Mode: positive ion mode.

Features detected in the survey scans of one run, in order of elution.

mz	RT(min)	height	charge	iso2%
684.601	15.95	1.0e2	-	-
569.457	15.95	5.1e1	-	-
561.507	15.96	1.5e2	-	-
642.571	15.96	1.4e2	-	-
445.323	15.96	1.3e2	-	-
652.648	15.96	9.6e1	-	-
463.391	15.96	9.6e1	-	-
473.361	15.96	8.7e1	-	-
489.408	15.96	7.8e1	-	-
446.349	15.96	7.4e1	-	-
597.492	15.96	7.0e1	-	-
584.589	15.96	6.0e1	-	-
485.480	15.96	5.0e1	-	-
432.350	15.96	3.8e1	-	-
921.691	15.96	3.6e1	-	-
584.489	15.97	1.5e2	-	-
476.406	15.97	1.1e2	-	-
609.594	15.97	1.0e2	-	-
692.665	15.97	8.7e1	-	-
353.286	15.97	6.0e1	-	-
716.690	15.97	5.7e1	-	-
687.633	15.97	5.2e1	-	-
754.681	15.97	3.5e1	-	-
410.348	15.97	1.5e2	-	-
656.565	15.97	1.4e2	-	-
445.317	15.97	1.3e2	-	-
497.470	15.97	1.2e2	-	-
557.452	15.97	1.2e2	-	-
481.439	15.97	1.1e2	-	-
357.257	15.97	9.8e1	-	-
475.387	15.97	9.4e1	-	-
640.564	15.97	8.8e1	-	-
448.375	15.97	8.8e1	-	-
499.391	15.97	8.4e1	-	-
686.639	15.97	8.3e1	-	-
668.603	15.97	8.3e1	-	-
352.307	15.97	6.0e1	-	-
472.372	15.97	5.7e1	-	-
663.447	15.97	4.6e1	-	-
402.292	15.97	4.0e1	-	-
381.315	15.97	3.4e1	-	-
678.236	15.98	4.2e1	-	-
378.300	15.98	3.9e1	-	-
425.365	15.99	9.0e1	-	-
611.595	15.99	7.7e1	-	-
583.589	15.99	7.2e1	-	-
284.910	15.99	6.8e1	-	-
726.631	15.99	6.2e1	-	-
393.310	15.99	5.0e1	-	-
760.552	15.99	3.9e1	-	-
633.601	16.00	1.0e2	-	-
635.614	16.00	9.7e1	-	-
451.392	16.00	9.5e1	-	-
698.608	16.00	9.3e1	-	-
623.617	16.00	8.3e1	-	-
489.330	16.00	5.7e1	-	-
703.671	16.00	3.5e1	-	-
589.531	16.01	1.6e2	-	-
530.455	16.01	1.5e2	-	-
619.581	16.01	1.4e2	-	-
569.564	16.01	1.2e2	-	-
543.446	16.01	9.9e1	-	-
182.968	16.01	8.9e1	-	-
661.625	16.01	6.9e1	-	-
371.265	16.01	5.9e1	-	-
367.305	16.01	5.6e1	-	-
747.538	16.01	5.0e1	-	-
744.546	16.01	4.8e1	-	-
406.336	16.01	4.4e1	-	-
626.556	16.02	1.2e2	-	-
456.440	16.02	9.4e1	-	-
434.359	16.02	6.6e1	-	-
665.656	16.02	5.5e1	-	-
471.352	16.02	5.4e1	-	-
420.351	16.02	5.3e1	-	-
920.685	16.02	5.0e1	-	-
727.612	16.02	3.8e1	-	-
628.566	16.02	1.5e2	-	-
662.643	16.02	1.3e2	1	-
613.517	16.02	9.6e1	-	-
472.481	16.02	5.1e1	-	-
623.500	16.02	3.7e1	-	-
478.429	16.03	1.4e2	-	-
556.447	16.03	1.4e2	-	-
465.399	16.03	1.2e2	-	-
357.261	16.03	1.1e2	-	-
483.452	16.03	1.1e2	-	-
587.515	16.03	1.0e2	-	-
488.411	16.03	8.7e1	-	-
657.577	16.03	8.0e1	-	-
702.674	16.03	7.1e1	-	-
625.636	16.03	5.9e1	-	-
660.472	16.03	5.1e1	-	-
282.280	16.03	4.8e1	-	-
408.922	16.03	4.1e1	-	-
598.520	16.04	1.2e2	-	-
435.359	16.04	1.1e2	-	-
143.965	16.04	8.2e1	-	-
427.389	16.04	6.8e1	-	-
583.481	16.04	6.4e1	-	-
639.645	16.04	5.2e1	-	-
141.961	16.04	4.9e1	-	-
617.449	16.04	4.8e1	-	-
312.321	16.04	4.4e1	-	-
697.627	16.04	4.0e1	-	-
636.626	16.05	1.5e2	-	-
603.549	16.05	1.5e2	-	-
426.387	16.05	1.4e2	-	-
519.458	16.05	1.3e2	-	-
450.392	16.05	1.2e2	-	-
609.594	16.05	1.1e2	-	-
485.374	16.05	1.1e2	-	-
459.344	16.05	1.0e2	-	-
643.565	16.05	9.3e1	-	-
513.406	16.05	9.0e1	-	-
647.615	16.05	8.3e1	-	-
422.364	16.05	8.0e1	-	-
575.406	16.05	6.0e1	-	-
687.640	16.05	4.8e1	-	-
383.323	16.05	4.6e1	-	-
472.375	16.05	4.6e1	-	-
542.553	16.06	1.0e2	-	-
690.658	16.06	9.4e1	-	-
704.683	16.06	6.8e1	-	-
528.545	16.06	6.5e1	-	-
726.638	16.06	6.4e1	-	-
716.676	16.06	5.6e1	-	-
352.303	16.06	4.7e1	-	-
689.659	16.06	4.5e1	-	-
470.456	16.07	1.1e2	-	-
467.425	16.07	8.3e1	-	-
675.633	16.07	7.4e1	-	-
746.534	16.07	7.1e1	-	-
354.291	16.07	6.2e1	-	-
740.641	16.07	5.1e1	-	-
431.324	16.07	3.7e1	-	-
382.332	16.07	3.6e1	-	-
601.529	16.08	1.1e2	-	-
635.603	16.08	1.1e2	-	-
451.384	16.08	1.0e2	-	-
583.575	16.08	8.4e1	-	-
380.328	16.08	7.9e1	-	-
486.491	16.08	5.4e1	-	-
419.323	16.08	5.2e1	-	-
790.567	16.08	5.1e1	-	-
536.161	16.08	4.0e1	-	-
413.272	16.08	4.0e1	-	-
678.249	16.08	3.9e1	-	-
411.347	16.08	8.0e1	-	-
659.514	16.08	7.8e1	-	-
377.291	16.08	7.5e1	-	-
217.104	16.08	4.9e1	-	-
704.517	16.08	4.2e1	-	-
444.333	16.08	4.1e1	-	-
497.473	16.09	1.2e2	-	-
527.415	16.09	1.0e2	-	-
412.378	16.09	6.1e1	-	-
420.342	16.09	4.6e1	-	-
442.343	16.09	3.9e1	-	-
477.403	16.10	1.2e2	-	-
491.419	16.10	1.1e2	-	-
676.645	16.10	1.0e2	-	-
513.408	16.10	9.1e1	-	-
627.547	16.10	9.0e1	-	-
597.582	16.10	8.3e1	-	-
243.882	16.10	6.1e1	-	-
485.479	16.10	6.0e1	-	-
659.619	16.10	5.8e1	-	-
672.488	16.10	4.9e1	-	-
381.324	16.10	3.7e1	-	-
599.515	16.11	1.1e2	-	-
489.402	16.11	8.9e1	-	-
422.357	16.11	8.5e1	-	-
746.551	16.11	7.8e1	-	-
686.636	16.11	7.7e1	-	-
665.638	16.11	7.1e1	-	-
394.339	16.11	7.0e1	-	-
554.432	16.11	6.3e1	-	-
273.167	16.11	6.3e1	-	-
371.273	16.11	5.8e1	-	-
103.958	16.11	5.1e1	-	-
284.914	16.11	4.8e1	-	-
378.309	16.11	4.8e1	-	-
724.662	16.11	3.8e1	-	-
598.517	16.12	1.5e2	-	-
495.455	16.12	1.3e2	-	-
660.618	16.12	1.3e2	-	-
503.417	16.12	1.1e2	-	-
456.444	16.12	7.9e1	-	-
688.648	16.12	7.8e1	-	-
569.457	16.12	7.3e1	-	-
597.605	16.12	7.1e1	-	-
409.343	16.12	5.7e1	-	-
663.645	16.12	5.5e1	-	-
511.387	16.12	5.5e1	-	-
368.310	16.12	5.2e1	-	-
574.381	16.12	4.7e1	-	-
559.477	16.13	1.1e2	-	-
654.586	16.13	9.4e1	-	-
633.601	16.13	8.9e1	-	-
503.423	16.13	7.9e1	-	-
616.450	16.13	7.5e1	-	-
355.294	16.13	5.7e1	-	-
660.481	16.13	5.5e1	-	-
541.418	16.13	5.4e1	-	-
442.425	16.13	5.3e1	-	-
697.611	16.13	4.8e1	-	-
742.685	16.13	3.8e1	-	-
619.571	16.14	1.5e2	-	-
617.560	16.14	1.2e2	-	-
623.609	16.14	1.0e2	-	-
645.591	16.14	9.3e1	-	-
641.542	16.14	7.7e1	-	-
663.458	16.14	5.8e1	-	-
740.621	16.14	5.3e1	-	-
472.475	16.14	4.6e1	-	-
747.563	16.14	4.6e1	-	-
741.434	16.14	4.0e1	-	-
438.381	16.14	1.6e2	-	-
507.452	16.14	1.5e2	-	-
543.441	16.14	1.0e2	-	-
635.613	16.14	9.6e1	-	-
488.399	16.14	9.1e1	-	-
657.566	16.14	8.9e1	-	-
499.395	16.14	8.2e1	-	-
421.348	16.14	7.4e1	-	-
533.362	16.14	6.4e1	-	-
469.444	16.14	6.2e1	-	-
217.107	16.14	5.2e1	-	-
681.673	16.14	3.8e1	-	-
556.441	16.15	1.3e2	-	-
584.501	16.15	1.3e2	-	-
519.456	16.15	1.2e2	-	-
674.633	16.15	1.2e2	-	-
467.416	16.15	9.8e1	-	-
647.607	16.15	9.2e1	-	-
704.678	16.15	7.1e1	-	-
322.296	16.15	3.4e1	-	-
424.365	16.16	1.5e2	-	-
672.615	16.16	1.0e2	-	-
501.403	16.16	8.6e1	-	-
596.484	16.16	6.2e1	-	-
710.624	16.16	5.9e1	-	-
406.334	16.16	4.5e1	-	-
442.435	16.16	4.3e1	-	-
570.599	16.16	4.1e1	-	-
504.441	16.17	1.5e2	-	-
685.508	16.17	1.4e2	-	-
601.509	16.17	1.4e2	-	-
487.374	16.17	1.1e2	-	-
541.541	16.17	1.0e2	-	-
666.666	16.17	9.4e1	-	-
465.328	16.17	9.4e1	-	-
380.322	16.17	8.8e1	-	-
690.659	16.17	8.1e1	-	-
700.532	16.17	6.8e1	-	-
702.675	16.17	6.1e1	-	-
461.262	16.17	5.2e1	-	-
681.554	16.17	4.0e1	-	-
445.321	16.18	1.4e2	-	-
410.345	16.18	1.4e2	-	-
626.543	16.18	1.3e2	-	-
658.497	16.18	1.2e2	-	-
676.656	16.18	1.2e2	-	-
633.584	16.18	1.1e2	-	-
517.425	16.18	1.0e2	-	-
337.324	16.18	9.1e1	-	-
726.622	16.18	8.6e1	-	-
692.683	16.18	7.2e1	-	-
500.407	16.18	7.0e1	-	-
540.427	16.18	6.6e1	-	-
457.337	16.18	6.5e1	-	-
397.338	16.18	6.4e1	-	-
748.525	16.18	4.4e1	-	-
581.452	16.18	4.2e1	-	-
921.695	16.18	4.1e1	-	-
664.650	16.19	1.2e2	-	-
453.398	16.19	1.1e2	-	-
573.497	16.19	1.1e2	-	-
448.380	16.19	8.6e1	-	-
541.431	16.19	7.8e1	-	-
182.963	16.19	6.7e1	-	-
319.297	16.19	6.3e1	-	-
427.388	16.19	5.8e1	-	-
703.512	16.19	5.4e1	-	-
353.286	16.19	5.2e1	-	-
544.466	16.19	1.3e2	-	-
493.436	16.19	1.2e2	-	-
643.573	16.19	8.2e1	-	-
377.297	16.19	6.8e1	-	-
409.346	16.19	6.2e1	-	-
716.687	16.19	5.0e1	-	-
412.372	16.19	5.0e1	-	-
471.466	16.19	4.3e1	-	-
612.531	16.20	1.5e2	-	-
438.385	16.20	1.4e2	-	-
662.627	16.20	1.3e2	-	-
716.548	16.20	9.7e1	1	-
613.510	16.20	9.3e1	-	-
408.354	16.20	7.9e1	-	-
513.506	16.20	7.6e1	-	-
500.509	16.20	6.0e1	-	-
434.368	16.20	5.3e1	-	-
352.304	16.20	4.7e1	-	-
243.883	16.20	4.6e1	-	-
420.353	16.20	4.5e1	-	-
395.334	16.20	3.7e1	-	-
478.427	16.21	1.5e2	-	-
545.464	16.21	1.3e2	-	-
638.634	16.21	1.3e2	-	-
702.533	16.21	1.2e2	-	-
146.983	16.21	8.9e1	-	-
422.360	16.21	8.7e1	-	-
462.390	16.21	8.5e1	-	-
355.292	16.21	5.6e1	-	-
407.329	16.21	5.6e1	-	-
660.484	16.21	5.5e1	-	-
528.538	16.21	5.2e1	-	-
691.660	16.21	5.0e1	-	-
472.377	16.21	4.3e1	-	-
612.522	16.22	1.5e2	-	-
662.635	16.22	1.5e2	-	-
476.412	16.22	1.0e2	-	-
436.372	16.22	9.0e1	-	-
472.477	16.22	3.9e1	-	-
454.369	16.23	1.5e2	-	-
656.565	16.23	1.3e2	-	-
619.568	16.23	1.3e2	-	-
423.349	16.23	1.2e2	-	-
527.425	16.23	1.0e2	-	-
515.420	16.23	7.6e1	-	-
429.303	16.23	6.9e1	-	-
790.581	16.23	5.6e1	-	-
747.541	16.23	5.1e1	-	-
458.363	16.23	4.3e1	-	-
571.462	16.24	1.4e2	-	-
533.473	16.24	1.3e2	-	-
670.579	16.24	1.2e2	-	-
635.597	16.24	1.1e2	-	-
583.582	16.24	8.8e1	-	-
426.396	16.24	7.4e1	-	-
186.979	16.24	5.7e1	-	-
471.358	16.24	5.3e1	-	-
695.587	16.24	5.0e1	-	-
581.564	16.24	1.5e2	-	-
410.346	16.24	1.4e2	-	-
529.420	16.24	1.4e2	-	-
623.600	16.24	1.0e2	-	-
463.390	16.24	1.0e2	-	-
439.384	16.24	9.2e1	-	-
533.361	16.24	7.0e1	-	-
584.603	16.24	5.1e1	-	-
737.587	16.24	3.4e1	-	-
547.490	16.25	1.4e2	-	-
466.424	16.25	1.3e2	-	-
555.554	16.25	1.3e2	-	-
584.488	16.25	1.2e2	-	-
643.199	16.25	1.1e2	-	-
599.504	16.25	1.0e2	-	-
671.583	16.25	8.9e1	-	-
746.545	16.25	8.3e1	-	-
411.355	16.25	8.2e1	-	-
541.543	16.25	8.0e1	-	-
663.467	16.25	6.7e1	-	-
433.346	16.25	6.4e1	-	-
500.500	16.25	6.0e1	-	-
697.600	16.25	5.2e1	-	-
718.691	16.25	4.7e1	-	-
371.099	16.26	1.5e2	-	-
644.591	16.26	1.4e2	-	-
396.330	16.26	1.4e2	-	-
438.380	16.26	1.4e2	-	-
495.460	16.26	1.3e2	-	-
702.523	16.26	1.2e2	-	-
519.450	16.26	1.2e2	-	-
477.405	16.26	1.2e2	-	-
479.418	16.26	1.2e2	-	-
491.418	16.26	1.1e2	-	-
640.557	16.26	9.9e1	-	-
559.483	16.26	9.8e1	-	-
633.141	16.26	9.3e1	-	-
488.405	16.26	9.1e1	-	-
712.619	16.26	8.8e1	-	-
644.203	16.26	7.9e1	-	-
696.618	16.26	7.4e1	-	-
445.116	16.26	6.9e1	-	-
542.550	16.26	6.1e1	-	-
710.625	16.26	5.0e1	-	-
405.309	16.26	3.5e1	-	-
642.197	16.27	1.5e2	-	-
542.430	16.27	1.5e2	-	-
561.496	16.27	1.4e2	-	-
379.300	16.27	1.2e2	-	-
465.406	16.27	1.1e2	-	-
467.422	16.27	1.1e2	-	-
635.609	16.27	9.9e1	-	-
443.331	16.27	9.5e1	-	-
473.367	16.27	8.6e1	-	-
641.555	16.27	8.6e1	-	-
514.425	16.27	8.5e1	-	-
